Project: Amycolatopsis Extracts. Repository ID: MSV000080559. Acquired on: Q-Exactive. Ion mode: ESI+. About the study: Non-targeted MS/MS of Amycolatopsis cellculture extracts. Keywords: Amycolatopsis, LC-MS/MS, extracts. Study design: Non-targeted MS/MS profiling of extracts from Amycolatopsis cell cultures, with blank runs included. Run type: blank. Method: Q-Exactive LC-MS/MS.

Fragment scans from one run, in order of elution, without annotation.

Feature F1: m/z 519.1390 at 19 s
91.057	23
149.045	17
167.056	38
225.042	4
239.094	5
281.051	13
283.030	7
299.061	100
344.975	25
359.029	12
447.351	4

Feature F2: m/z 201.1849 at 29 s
94.013	4
95.086	4
103.075	5
113.963	17
115.980	30
128.144	64
131.974	100
137.964	6
149.985	24
155.975	20
159.969	6
169.012	4
177.957	15

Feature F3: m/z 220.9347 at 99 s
90.977	100
109.102	4
111.081	13
121.065	4
137.096	4
161.096	11
174.985	12
175.148	7
193.159	12
198.001	5

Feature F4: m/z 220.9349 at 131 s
90.977	100
95.085	4
111.081	5
153.091	4
161.096	5
165.091	5
174.985	24
193.159	5

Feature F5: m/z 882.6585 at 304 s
204.175	24
302.151	100
882.655	14

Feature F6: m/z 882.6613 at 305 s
204.175	26
302.151	100
882.660	19

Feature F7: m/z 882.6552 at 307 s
204.175	27
222.185	4
302.151	100
882.659	17

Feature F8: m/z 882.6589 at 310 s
204.175	31
222.185	5
302.151	100
882.659	14

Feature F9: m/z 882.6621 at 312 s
204.175	27
222.185	5
302.151	100
882.659	19

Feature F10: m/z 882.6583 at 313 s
204.175	27
222.185	5
302.151	100
882.662	19

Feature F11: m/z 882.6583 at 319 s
204.175	29
222.186	5
302.151	100
882.659	19

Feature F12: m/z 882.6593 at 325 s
204.175	29
222.185	6
302.151	100
882.659	15

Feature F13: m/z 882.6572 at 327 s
204.175	31
222.185	5
302.151	100
882.659	18

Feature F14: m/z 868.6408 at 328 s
204.175	28
222.186	5
302.151	100
868.643	18

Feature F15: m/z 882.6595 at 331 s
204.175	30
222.185	6
302.151	100
882.659	19

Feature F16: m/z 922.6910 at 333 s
232.206	4
258.221	25
276.232	6
356.199	100
922.689	18

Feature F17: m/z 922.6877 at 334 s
232.206	4
258.222	26
276.232	7
356.199	100
922.690	18

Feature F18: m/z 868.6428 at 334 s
204.175	28
222.185	6
302.151	100
868.643	17

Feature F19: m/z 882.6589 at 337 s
204.175	29
222.186	6
302.151	100
882.659	18

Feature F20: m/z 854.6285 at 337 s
162.128	11
204.175	26
222.186	5
260.105	39
302.151	100
854.627	29

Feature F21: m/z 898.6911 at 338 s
163.148	7
206.191	38
224.201	4
302.151	11
303.154	9
304.167	100
898.689	19

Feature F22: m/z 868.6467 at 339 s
204.175	26
222.185	5
302.151	100
868.643	18

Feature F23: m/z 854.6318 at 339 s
162.128	12
178.160	5
204.175	29
222.186	6
260.104	44
302.151	100
854.627	26

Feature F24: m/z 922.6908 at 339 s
232.206	5
258.221	24
276.232	7
356.199	100
922.691	18

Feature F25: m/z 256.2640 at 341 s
89.060	17
133.086	16
239.149	17
256.263	100

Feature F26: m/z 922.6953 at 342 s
232.207	5
258.221	27
276.232	6
356.199	100
922.689	19

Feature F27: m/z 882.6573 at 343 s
204.175	30
222.186	6
302.151	100
882.659	18

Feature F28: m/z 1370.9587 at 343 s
383.141	18
384.144	6
439.203	47
440.207	19
495.266	100
496.269	53
551.329	50
552.332	36
607.391	44
608.395	35
663.454	64
664.458	61
708.510	7
709.515	6

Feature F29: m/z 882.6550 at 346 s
204.175	29
222.185	6
302.151	100
882.659	20

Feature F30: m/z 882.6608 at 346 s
204.175	28
222.186	6
302.151	100
882.659	18

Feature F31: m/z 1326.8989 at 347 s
327.078	12
383.141	31
384.144	12
439.203	58
440.207	27
495.266	100
496.269	54
551.329	43
552.331	28
607.391	38
608.395	30
663.454	26
664.458	24

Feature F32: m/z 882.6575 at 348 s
204.175	31
222.186	7
302.151	100
882.659	19

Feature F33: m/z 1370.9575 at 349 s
327.077	4
383.141	17
439.203	46
495.266	100
551.328	53
607.391	53
663.454	88
708.512	9

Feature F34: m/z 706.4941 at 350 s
327.078	8
383.141	31
439.203	58
495.266	100
551.328	52
607.392	55
663.454	43

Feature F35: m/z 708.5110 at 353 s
327.077	7
328.081	5
383.141	19
384.144	17
439.203	31
440.207	44
495.266	49
496.269	100
551.329	20
552.332	63
607.391	13
608.395	77
664.457	74

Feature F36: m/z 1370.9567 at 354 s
383.141	16
384.144	6
439.203	46
440.207	20
495.266	100
496.269	52
551.328	51
552.332	32
607.391	46
608.395	35
663.454	67
664.457	64
708.511	7
709.514	8

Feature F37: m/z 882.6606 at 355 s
204.175	32
222.185	6
302.151	100
882.660	15

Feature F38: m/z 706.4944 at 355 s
327.078	8
383.141	27
439.203	55
495.266	100
551.329	53
607.391	56
663.454	42

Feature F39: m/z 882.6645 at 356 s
204.175	27
222.185	5
302.151	100
882.659	18

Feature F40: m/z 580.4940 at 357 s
85.101	6
121.029	10
137.060	6
139.039	8
153.055	12
163.039	10
181.050	100
183.065	8
199.060	44
415.321	8
433.331	40
451.342	12
507.404	34
517.463	7

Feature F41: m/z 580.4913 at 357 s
121.028	9
137.060	6
139.039	8
149.096	7
153.055	11
163.039	9
181.050	100
183.065	7
199.060	45
415.320	7
433.332	36
451.342	10
507.405	30
517.460	10

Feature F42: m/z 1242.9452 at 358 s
383.143	15
439.204	57
483.885	4
495.266	100
551.331	60
607.392	62
663.453	88
842.022	5

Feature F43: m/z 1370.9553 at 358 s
383.142	14
439.204	34
495.266	96
551.329	62
607.392	62
663.455	100
708.512	10

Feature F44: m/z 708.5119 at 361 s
327.078	8
383.141	25
439.203	52
495.266	100
551.328	52
607.391	51
663.454	45

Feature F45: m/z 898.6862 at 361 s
81.070	6
163.148	6
206.190	39
302.152	8
303.155	6
304.167	100
367.357	5
898.687	19

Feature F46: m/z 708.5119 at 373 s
284.267	4
327.079	8
383.142	19
439.204	54
495.266	100
551.329	58
567.499	10
607.391	61
663.454	59

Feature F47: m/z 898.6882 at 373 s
81.070	5
95.086	9
121.101	10
123.116	4
206.190	34
283.263	14
284.266	12
302.150	11
304.167	100
898.682	19

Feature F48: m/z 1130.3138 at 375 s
91.058	100
167.056	65
225.043	65
239.095	80
285.009	32
299.061	93
300.063	30
301.060	27
355.070	82
356.070	35
357.067	28
359.029	60
361.028	28
429.089	32

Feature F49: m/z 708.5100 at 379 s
327.079	9
383.141	24
439.204	56
495.266	100
551.329	59
567.501	8
607.392	61
663.455	55

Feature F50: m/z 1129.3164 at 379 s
91.058	94
149.045	24
167.056	62
221.085	25
225.044	51
239.095	94
285.009	34
299.061	100
300.062	34
355.070	83
356.071	31
359.030	73
360.030	23
429.090	35

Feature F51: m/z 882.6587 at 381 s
204.175	30
222.186	5
302.151	100
882.659	17

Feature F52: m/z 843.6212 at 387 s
262.255	5
263.068	85
289.215	7
292.960	4
346.413	5
645.559	33
700.624	5
717.293	5
825.612	17
843.621	100

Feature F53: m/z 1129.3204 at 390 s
91.057	71
149.045	24
167.056	59
225.043	53
239.095	80
285.010	35
299.062	100
300.061	27
355.070	63
356.071	29
359.029	58
360.030	26
429.088	33
430.090	23

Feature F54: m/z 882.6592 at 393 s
204.175	28
222.185	5
302.151	100
882.657	17

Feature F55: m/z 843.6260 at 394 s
95.085	10
182.969	6
217.248	6
240.801	6
263.068	88
289.215	9
308.179	6
408.437	8
627.547	7
645.558	25
738.651	8
743.901	6
825.611	13
843.621	100

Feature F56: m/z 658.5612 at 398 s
85.101	13
99.080	15
115.039	18
125.096	5
153.091	8
157.050	7
183.138	42
195.102	8
199.097	25
213.113	33
283.263	8
451.378	100
465.394	7
521.457	5

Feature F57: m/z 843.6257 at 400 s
134.926	4
263.068	97
370.044	4
475.160	4
610.370	5
615.149	4
627.545	8
645.558	45
649.904	5
662.526	5
825.613	18
843.620	100

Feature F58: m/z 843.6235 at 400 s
117.091	4
228.184	6
263.068	85
324.918	3
400.973	4
503.244	4
522.952	3
627.546	6
645.561	33
825.608	18
843.622	100

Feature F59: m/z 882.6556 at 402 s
204.175	34
222.185	7
302.151	100
882.662	22

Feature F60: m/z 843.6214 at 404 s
81.974	5
91.931	5
263.068	100
606.802	5
627.547	7
645.557	37
825.614	31
826.616	6
843.624	99
